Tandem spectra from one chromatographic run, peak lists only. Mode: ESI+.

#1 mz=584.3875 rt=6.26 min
'162.058','0.05' '177.114','0.05' '188.108','0.05' '198.084','0.06' '239.161','0.14' '289.160','0.05' '296.215','0.04' '333.184','0.05' '357.203','0.04' '377.217','0.08' '421.234','0.06' '437.317','0.05' '438.323','0.05' '463.256','0.06' '564.383','0.04' '565.401','0.04' '581.362','0.05' '584.388','1.00'

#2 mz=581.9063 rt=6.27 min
'131.075','0.74' '133.089','0.40' '144.079','0.98' '147.078','0.55' '177.119','0.43' '239.161','0.89' '272.100','0.40' '297.204','0.51' '334.197','0.40' '377.215','1.00' '385.227','0.57' '437.298','0.45' '439.239','0.45' '443.310','0.53' '506.587','0.49' '518.361','0.53' '566.383','0.55'

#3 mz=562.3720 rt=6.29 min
'144.071','0.07' '163.147','0.23' '164.150','0.06' '175.089','0.06' '177.114','0.06' '181.160','0.16' '199.171','0.08' '234.151','0.07' '243.125','0.06' '247.101','0.06' '259.148','0.06' '319.176','0.07' '331.175','0.06' '525.292','0.09' '538.832','0.07' '559.416','0.32' '560.412','0.13' '562.370','1.00'

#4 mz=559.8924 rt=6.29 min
'97.104','0.29' '163.152','0.72' '171.139','0.28' '181.158','0.63' '188.099','0.35' '199.167','1.00' '265.154','0.28' '270.180','0.25' '272.195','0.33' '285.003','0.31' '288.208','0.33' '300.196','0.43' '302.180','0.34' '393.237','0.22' '419.222','0.25' '441.393','0.32' '444.424','0.37' '469.312','0.29'

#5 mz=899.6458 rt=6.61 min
'338.338','0.02' '385.235','0.06' '386.236','0.02' '537.392','1.00' '538.395','0.29' '539.395','0.10'

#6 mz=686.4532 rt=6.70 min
'80.058','0.09' '97.098','0.09' '117.094','0.05' '144.075','0.06' '145.083','0.05' '177.110','0.06' '188.108','0.05' '199.076','0.05' '313.248','0.06' '334.185','0.05' '347.921','0.06' '378.199','0.05' '419.221','0.06' '422.241','0.05' '564.897','0.08' '643.487','0.05' '672.489','0.05' '686.454','1.00'

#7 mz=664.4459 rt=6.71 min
'89.063','0.09' '125.131','0.05' '133.089','0.08' '166.091','0.05' '221.131','0.05' '303.144','0.05' '363.171','0.05' '383.143','0.14' '384.126','0.09' '439.196','0.09' '440.197','0.07' '495.270','0.23' '496.259','0.09' '551.329','0.16' '552.325','0.14' '607.394','0.10' '608.377','0.07' '664.441','1.00'

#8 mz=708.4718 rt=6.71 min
'177.114','0.16' '188.099','0.08' '239.150','0.07' '288.921','0.06' '313.733','0.11' '350.183','0.06' '377.212','0.07' '385.226','0.08' '480.227','0.06' '495.271','0.10' '496.232','0.06' '497.276','0.05' '608.392','0.06' '663.429','0.05' '664.431','0.07' '664.940','0.10' '667.062','0.07' '708.469','1.00'

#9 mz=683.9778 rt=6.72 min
'144.079','0.86' '159.102','0.48' '161.129','0.44' '166.082','1.00' '177.116','0.85' '220.174','0.48' '399.263','0.58' '421.233','0.59' '430.744','0.41' '465.247','0.45' '473.310','0.42' '495.253','0.62' '496.253','0.42' '497.276','0.45' '592.137','0.50' '607.393','0.44' '642.415','0.50' '663.429','0.44'

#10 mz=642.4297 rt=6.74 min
'88.091','0.06' '89.063','0.04' '102.071','0.07' '131.067','0.06' '133.086','0.14' '175.097','0.04' '189.149','0.04' '210.120','0.05' '232.136','0.04' '286.176','0.11' '289.160','0.04' '333.191','0.04' '377.224','0.04' '485.352','0.04' '537.375','0.04' '551.300','0.05' '591.331','0.04' '642.424','1.00'

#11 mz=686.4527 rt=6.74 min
'89.057','0.07' '144.079','0.07' '166.091','0.05' '175.089','0.07' '221.140','0.08' '287.147','0.09' '298.259','0.10' '333.160','0.07' '334.185','0.06' '377.212','0.11' '378.228','0.06' '391.292','0.06' '421.246','0.05' '435.227','0.06' '469.297','0.06' '513.409','0.06' '567.308','0.06' '686.455','1.00'

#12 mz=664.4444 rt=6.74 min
'144.079','0.10' '166.087','0.08' '177.112','0.15' '188.108','0.07' '208.070','0.05' '327.081','0.06' '333.194','0.07' '383.129','0.11' '419.221','0.07' '439.199','0.22' '440.206','0.12' '495.261','0.27' '496.259','0.14' '551.330','0.19' '552.329','0.07' '586.443','0.08' '607.398','0.07' '664.442','1.00'

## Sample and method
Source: Pseudomonas aeruginosa
MS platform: microTOF LC
Preparation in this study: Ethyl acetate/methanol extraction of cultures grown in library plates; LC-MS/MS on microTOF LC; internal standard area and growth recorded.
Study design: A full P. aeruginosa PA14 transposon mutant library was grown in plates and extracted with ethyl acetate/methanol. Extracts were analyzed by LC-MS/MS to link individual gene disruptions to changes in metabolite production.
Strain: PA14
Extract: ethyl acetate/methanol
Genotype: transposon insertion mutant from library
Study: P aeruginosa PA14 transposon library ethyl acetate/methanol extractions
